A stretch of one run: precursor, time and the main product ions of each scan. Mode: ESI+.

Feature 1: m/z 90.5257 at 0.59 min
m/z        int (%)
79.018     100
88.023     38

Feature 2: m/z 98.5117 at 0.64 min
m/z        int (%)
77.999     10
80.050     2
81.033     13
87.004     100
90.947     14
96.009     8

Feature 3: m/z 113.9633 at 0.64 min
m/z        int (%)
79.054     1
82.065     1
86.060     100
90.948     71
91.001     2
91.057     21
96.044     1
96.080     2
97.028     1
108.958    17
113.963    24

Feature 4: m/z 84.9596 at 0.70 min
m/z        int (%)
84.960     100
85.028     9
85.039     13
85.048     4
85.065     6
85.076     9
85.084     4

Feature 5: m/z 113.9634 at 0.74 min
m/z        int (%)
79.054     1
86.060     23
90.947     100
91.001     2
91.057     31
96.080     2
97.028     2
108.958    25
113.963    32

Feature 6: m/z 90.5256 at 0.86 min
m/z        int (%)
79.018     100
85.017     2
88.023     47

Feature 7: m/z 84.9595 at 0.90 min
m/z        int (%)
84.960     100
85.028     9
85.039     10
85.048     4
85.065     3
85.076     7
85.084     1

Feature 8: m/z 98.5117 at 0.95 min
m/z        int (%)
77.999     10
87.004     100
90.947     14
96.009     8

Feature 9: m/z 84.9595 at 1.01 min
m/z        int (%)
83.921     1
84.960     100
85.028     10
85.039     11
85.048     4
85.065     3
85.076     7
85.084     1

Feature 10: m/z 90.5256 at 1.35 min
m/z        int (%)
79.018     100
88.004     8
88.023     44

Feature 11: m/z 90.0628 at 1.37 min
m/z        int (%)
77.999     3
79.018     100
87.004     42
88.023     52
90.063     10

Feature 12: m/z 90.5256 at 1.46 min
m/z        int (%)
79.018     100
88.023     40

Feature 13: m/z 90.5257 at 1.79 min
m/z        int (%)
77.013     2
79.018     100
88.023     61

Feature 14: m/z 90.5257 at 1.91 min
m/z        int (%)
79.018     100
88.023     44

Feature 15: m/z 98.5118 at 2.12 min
m/z        int (%)
77.999     10
87.004     100
90.947     16
96.009     10

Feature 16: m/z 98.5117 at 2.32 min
m/z        int (%)
77.999     10
87.004     100
90.947     14
96.009     7

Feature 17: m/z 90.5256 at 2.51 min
m/z        int (%)
79.018     100
88.023     64

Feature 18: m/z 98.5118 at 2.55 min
m/z        int (%)
77.999     8
79.054     1
81.070     1
87.004     100
90.947     19
96.009     11

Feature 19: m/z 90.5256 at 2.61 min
m/z        int (%)
79.018     100
80.020     4
88.023     55

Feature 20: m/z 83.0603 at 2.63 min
m/z        int (%)
80.006     3
83.060     100

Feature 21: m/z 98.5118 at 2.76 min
m/z        int (%)
77.999     9
87.004     100
90.947     18
96.009     10

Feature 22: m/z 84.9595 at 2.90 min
m/z        int (%)
77.069     1
84.960     100

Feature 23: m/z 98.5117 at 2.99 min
m/z        int (%)
76.974     1
77.999     9
81.070     2
87.004     100
90.947     15
92.085     1
96.009     7

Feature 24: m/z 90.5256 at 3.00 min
m/z        int (%)
79.018     100
88.003     4
88.023     33

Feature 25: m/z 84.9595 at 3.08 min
m/z        int (%)
84.960     100
85.028     7
85.040     13
85.047     2
85.065     5
85.076     7

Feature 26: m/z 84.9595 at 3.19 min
m/z        int (%)
84.960     100
85.028     9
85.040     15
85.076     9
85.083     2

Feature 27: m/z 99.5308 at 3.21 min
m/z        int (%)
79.018     32
81.070     100
82.029     33
82.065     42
83.085     32
87.004     40
88.004     95
88.023     30

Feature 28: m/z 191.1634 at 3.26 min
m/z        int (%)
81.070     2
105.963    100
115.111    13
120.080    2
121.101    2
133.101    3
135.117    2
139.982    2
145.100    4
147.116    2
149.952    27
167.963    21
167.976    5
168.055    2
173.095    3

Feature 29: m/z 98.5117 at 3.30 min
m/z        int (%)
77.999     8
81.045     2
82.065     2
87.004     100
90.948     13
95.092     1
95.116     1
96.009     9

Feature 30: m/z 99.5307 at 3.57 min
m/z        int (%)
79.018     73
81.070     71
82.029     100
82.065     90
83.013     48
83.049     41
83.086     44
87.004     48
88.004     99
97.009     52

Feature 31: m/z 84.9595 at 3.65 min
m/z        int (%)
84.960     100
85.028     11
85.040     19
85.051     2
85.065     4
85.076     11

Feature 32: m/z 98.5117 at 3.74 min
m/z        int (%)
77.999     6
81.070     3
87.004     100
90.947     18
96.009     10

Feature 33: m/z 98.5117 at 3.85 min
m/z        int (%)
77.999     8
82.029     4
85.024     3
87.004     100
90.948     17
96.009     8

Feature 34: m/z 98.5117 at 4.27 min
m/z        int (%)
77.999     4
79.054     4
81.045     8
82.065     4
83.029     3
87.004     100
90.947     8
91.979     3
96.009     4

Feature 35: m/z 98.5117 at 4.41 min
m/z        int (%)
77.999     5
81.045     6
81.070     5
82.029     4
82.065     4
87.004     100
90.947     18
96.009     8

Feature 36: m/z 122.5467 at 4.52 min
m/z        int (%)
79.018     100
81.070     1
85.018     1
88.023     42
95.049     3
97.028     2

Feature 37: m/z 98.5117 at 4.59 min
m/z        int (%)
77.999     4
81.045     4
81.070     4
87.004     100
90.947     15
96.009     6

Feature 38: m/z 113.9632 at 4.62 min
m/z        int (%)
79.054     4
81.996     12
86.060     12
90.948     23
91.001     100
91.057     4
96.080     4
97.065     2
100.006    6
108.958    5
113.963    5

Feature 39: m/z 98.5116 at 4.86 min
m/z        int (%)
77.999     14
81.044     4
87.004     100
90.947     19
96.009     4

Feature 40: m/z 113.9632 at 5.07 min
m/z        int (%)
79.054     3
80.931     1
81.996     15
86.060     11
90.947     15
91.001     100
91.057     2
96.080     4
100.006    6
108.958    5
113.963    4

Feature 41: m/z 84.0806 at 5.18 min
m/z        int (%)
84.044     100
84.056     14
84.081     58

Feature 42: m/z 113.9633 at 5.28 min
m/z        int (%)
79.054     4
81.996     16
86.060     7
90.948     10
91.001     100
91.057     3
96.081     3
100.006    7
108.958    1
113.963    3

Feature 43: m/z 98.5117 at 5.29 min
m/z        int (%)
81.045     33
87.004     100
90.948     14
94.091     7

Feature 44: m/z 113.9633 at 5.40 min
m/z        int (%)
79.054     3
80.931     2
81.996     13
86.060     8
90.948     8
91.001     100
91.057     1
96.080     4
100.006    6
108.958    1
113.963    3

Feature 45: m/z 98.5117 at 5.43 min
m/z        int (%)
81.045     13
87.004     100
90.948     18
96.009     10

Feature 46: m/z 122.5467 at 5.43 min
m/z        int (%)
79.018     100
81.070     1
88.023     46
95.049     3
97.028     2

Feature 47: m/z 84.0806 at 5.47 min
m/z        int (%)
75.104     4
84.081     100

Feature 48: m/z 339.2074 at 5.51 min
m/z        int (%)
95.085     1
109.101    1
119.085    1
133.064    2
171.117    1
227.083    17
267.998    3
282.051    5
283.028    1
283.145    29
284.029    15
298.082    1
299.060    13
300.061    100
339.211    3

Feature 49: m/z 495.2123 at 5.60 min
m/z        int (%)
95.085     4
98.984     5
99.090     3
155.011    4
259.168    12
290.975    3
291.205    4
400.364    3
452.194    46
495.212    100

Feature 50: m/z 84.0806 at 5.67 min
m/z        int (%)
84.044     100
84.056     17
84.081     86

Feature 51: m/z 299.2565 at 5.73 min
m/z        int (%)
81.070     58
83.085     100
85.065     13
85.101     21
93.070     17
95.085     71
97.101     93
99.080     59
107.086    17
109.101    49
111.117    38
113.096    15
119.085    12
121.101    18
123.116    26
125.132    13
133.101    19
135.116    20
137.132    16
147.117    22
149.132    18
161.132    23
163.148    17
175.148    15
245.225    35
253.251    16
263.236    25
281.247    13

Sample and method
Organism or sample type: Homo sapiens
Mass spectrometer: Q Exactive
Method: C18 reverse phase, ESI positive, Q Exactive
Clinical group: no disease reported
Material: tooth powder
Extract: methanol-water (1:1)
Project: phase2 1000 teeth
Tags: Teeth, Stains
